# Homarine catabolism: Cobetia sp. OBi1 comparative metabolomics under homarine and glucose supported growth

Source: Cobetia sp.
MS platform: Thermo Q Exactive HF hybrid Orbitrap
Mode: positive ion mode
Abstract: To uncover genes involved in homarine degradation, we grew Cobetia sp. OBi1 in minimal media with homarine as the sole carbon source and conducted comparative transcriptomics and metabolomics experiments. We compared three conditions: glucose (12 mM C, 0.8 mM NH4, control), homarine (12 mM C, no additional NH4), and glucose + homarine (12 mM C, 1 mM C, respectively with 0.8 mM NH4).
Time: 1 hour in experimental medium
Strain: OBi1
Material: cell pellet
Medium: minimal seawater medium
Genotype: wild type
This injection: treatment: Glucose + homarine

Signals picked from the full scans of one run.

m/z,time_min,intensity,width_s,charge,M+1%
299.943,15.58,9.1e3,50,-,-
273.254,15.62,8.6e3,238,-,-
75.092,15.64,2.9e4,25,-,-
242.090,15.64,1.0e4,32,-,-
196.013,15.64,8.3e3,16,-,-
505.988,15.65,7.9e3,9,-,-
161.092,15.67,9.5e4,5,-,-
124.100,15.67,8.3e4,6,-,-
142.080,15.67,7.0e4,6,-,-
136.062,15.67,5.7e4,10,-,-
112.087,15.67,5.0e4,4,-,-
176.139,15.67,5.0e4,115,-,-
139.052,15.67,4.9e4,6,-,-
368.099,15.67,4.2e4,207,-,-
286.113,15.67,4.0e4,6,-,-
124.041,15.67,3.8e4,19,-,-
155.087,15.67,3.4e4,6,-,-
102.067,15.67,3.3e4,9,-,-
291.069,15.67,3.3e4,8,-,-
268.104,15.67,2.9e4,7,-,-
144.080,15.67,2.9e4,6,-,-
262.888,15.67,2.9e4,8,-,-
117.114,15.67,2.7e4,10,-,-
101.108,15.67,2.6e4,125,-,-
80.948,15.67,2.3e4,11,-,-
119.061,15.67,2.0e4,3,-,-
144.066,15.67,1.9e4,10,-,-
202.997,15.67,1.9e4,6,-,-
131.082,15.67,1.5e4,18,-,-
120.066,15.67,1.4e4,23,-,-
136.087,15.67,1.3e4,17,-,-
277.103,15.67,1.3e4,17,-,-
128.082,15.67,1.2e4,18,-,-
145.097,15.67,1.2e4,215,-,-
134.118,15.67,1.0e4,63,-,-
93.074,15.67,8.9e3,22,-,-
95.044,15.67,7.8e3,18,-,-
248.124,15.70,1.3e4,22,-,-
266.096,15.70,1.1e4,26,-,-
227.010,15.70,7.9e3,29,-,-
186.124,15.72,7.3e4,26,1,14
187.108,15.72,5.3e4,23,-,-
288.091,15.72,1.2e4,26,-,-
79.990,15.72,9.5e3,86,-,-
169.097,15.72,9.0e3,21,-,-
264.072,15.72,8.0e3,19,-,-
120.056,15.74,2.8e4,16,-,-
120.081,15.74,1.6e4,21,-,-
148.112,15.74,1.0e4,38,-,-
346.065,15.74,8.0e3,14,-,-
96.056,15.75,5.0e4,22,-,-
85.051,15.75,1.8e4,16,-,-
106.066,15.75,1.6e4,14,-,-
132.077,15.75,8.6e3,25,-,-
137.071,15.75,8.4e3,60,-,-
198.017,15.75,7.9e3,64,-,-
141.102,15.77,1.8e4,46,-,-
158.097,15.77,9.3e3,189,-,-
224.908,15.77,8.0e3,17,-,-
156.113,15.79,2.1e4,15,-,-
267.130,15.79,1.6e4,28,-,-
139.087,15.79,1.5e4,44,-,-
123.081,15.79,1.0e4,132,-,-
205.132,15.79,9.6e3,25,-,-
183.161,15.79,8.0e3,111,-,-
156.138,15.79,7.9e3,24,-,-
248.098,15.81,6.3e4,24,-,-
97.051,15.81,1.0e4,13,-,-
95.019,15.81,7.9e3,37,-,-
72.045,15.84,7.9e3,43,-,-
75.094,15.86,9.2e3,54,-,-
128.143,15.88,7.8e3,29,-,-
183.975,15.90,7.9e3,23,-,-
162.907,15.91,1.6e4,56,-,-
115.051,15.93,9.1e3,143,-,-
159.113,15.95,9.0e3,5,-,-
142.948,15.99,6.8e4,448,-,-
122.071,15.99,6.5e4,84,-,-
265.112,15.99,3.6e4,71,-,-
138.066,15.99,1.3e4,38,-,-
140.143,15.99,7.9e3,97,-,-
124.076,16.00,1.4e4,90,-,-
184.889,16.02,1.2e4,72,-,-
124.041,16.07,4.2e4,21,-,-
103.051,16.14,8.1e3,59,-,-
250.942,16.18,7.9e3,27,-,-
124.041,16.23,4.2e4,14,-,-
126.055,16.23,8.7e3,69,-,-
202.922,16.25,8.1e3,15,-,-
111.081,16.25,7.9e3,187,-,-
104.107,16.34,1.4e4,95,-,-
167.107,16.39,7.8e3,51,-,-
124.041,16.45,4.6e4,25,-,-
153.090,16.45,3.5e4,7,-,-
80.948,16.45,1.8e4,8,-,-
158.913,16.45,1.2e4,26,-,-
166.015,16.45,9.8e3,7,-,-
260.001,16.46,7.8e3,5,-,-
196.108,16.48,7.1e4,5,-,-
147.076,16.48,5.2e4,5,-,-
141.074,16.48,4.8e4,5,-,-
84.045,16.48,4.5e4,6,-,-
291.069,16.48,1.7e4,5,-,-
262.888,16.48,1.5e4,6,-,-
139.050,16.48,1.1e4,112,-,-
155.087,16.48,9.3e3,6,-,-
161.092,16.50,2.7e4,6,-,-
112.087,16.50,2.4e4,14,-,-
535.189,16.50,1.7e4,14,-,-
268.104,16.50,1.5e4,5,-,-
106.066,16.50,1.5e4,25,-,-
97.051,16.50,1.3e4,20,-,-
131.082,16.50,1.0e4,92,-,-
99.067,16.50,8.1e3,10,-,-
112.062,16.51,1.0e5,25,-,-
96.056,16.51,4.8e4,24,-,-
120.056,16.51,2.7e4,18,-,-
85.051,16.51,1.7e4,20,-,-
216.096,16.51,8.6e3,9,-,-
85.040,16.51,8.2e3,40,-,-
324.077,16.53,9.1e3,30,-,-
343.296,16.53,8.5e3,14,-,-
322.910,16.59,1.7e4,151,-,-
219.048,16.59,8.7e3,47,-,-
115.087,16.60,6.4e4,140,-,-
382.877,16.60,9.5e3,155,-,-
95.069,16.64,9.7e3,57,-,-
152.128,16.67,8.8e3,34,-,-
154.086,16.67,7.9e3,14,-,-
212.212,16.72,1.4e4,434,-,-
183.975,16.72,9.5e3,119,-,-
128.082,16.72,9.4e3,35,-,-
198.950,16.72,8.2e3,30,-,-
108.056,16.74,8.4e3,27,-,-
191.164,16.74,8.3e3,16,-,-
222.921,16.74,8.0e3,40,-,-
184.889,16.76,9.0e3,9,-,-
236.899,16.76,7.9e3,66,-,-
478.865,16.77,1.3e4,72,-,-
230.248,16.77,7.9e3,19,-,-
400.888,16.79,4.3e4,153,-,-
313.996,16.79,3.0e4,315,-,-
474.894,16.79,1.8e4,142,-,-
469.938,16.79,1.1e4,206,-,-
109.102,16.79,1.0e4,311,-,-
416.862,16.79,9.9e3,31,-,-
249.961,16.79,9.1e3,37,-,-
224.100,16.79,7.8e3,28,-,-
272.970,16.81,4.2e4,423,-,-
396.395,16.81,1.3e4,42,-,-
112.112,16.81,1.1e4,38,-,-
250.942,16.81,1.0e4,102,-,-
61.042,16.81,8.5e3,52,-,-
175.108,16.83,2.1e4,23,-,-
140.071,16.83,1.7e4,27,-,-
290.171,16.83,8.5e3,25,-,-
456.027,16.84,1.1e4,108,-,-
179.064,16.84,1.1e4,160,-,-
252.940,16.84,8.0e3,21,-,-
234.077,16.86,4.0e4,306,-,-
248.187,16.86,3.7e4,20,-,-
396.916,16.86,1.8e4,157,-,-
308.143,16.86,1.2e4,26,-,-
399.891,16.86,1.2e4,145,-,-
114.559,16.86,1.1e4,28,-,-
71.050,16.86,9.2e3,100,-,-
226.904,16.86,8.8e3,25,-,-
290.145,16.88,3.1e4,20,-,-
268.151,16.88,1.8e4,22,-,-
536.166,16.88,8.6e3,63,-,-
61.061,16.89,9.9e3,65,-,-
220.926,16.91,4.6e4,377,-,-
401.887,16.91,1.6e4,27,-,-
188.128,16.91,9.3e3,14,-,-
209.154,16.91,8.7e3,75,-,-
185.184,16.91,8.0e3,7,-,-
228.196,16.93,8.2e4,732,-,-
158.081,16.93,7.7e4,25,-,-
232.912,16.93,8.0e3,28,-,-
189.135,16.94,1.9e4,75,-,-
330.138,16.94,8.5e3,14,-,-
195.122,16.96,1.2e4,256,-,-
144.102,16.98,3.0e4,34,-,-
192.062,16.98,8.3e3,54,-,-
82.027,16.98,8.1e3,72,-,-
161.129,17.00,6.8e4,29,-,-
103.051,17.00,7.8e3,15,-,-
60.067,17.05,9.7e3,56,-,-
252.046,17.07,8.3e3,57,-,-
158.097,17.08,8.3e3,116,-,-
158.922,17.10,9.3e3,157,-,-
221.017,17.12,7.9e3,15,-,-
775.263,17.15,8.9e3,7,-,-
166.071,17.15,8.0e3,40,-,-
220.133,17.17,1.0e4,164,-,-
152.128,17.17,9.4e3,30,-,-
136.946,17.17,7.9e3,40,-,-
343.295,17.17,7.9e3,31,-,-
73.085,17.19,9.5e3,54,-,-
397.974,17.20,8.4e3,22,-,-
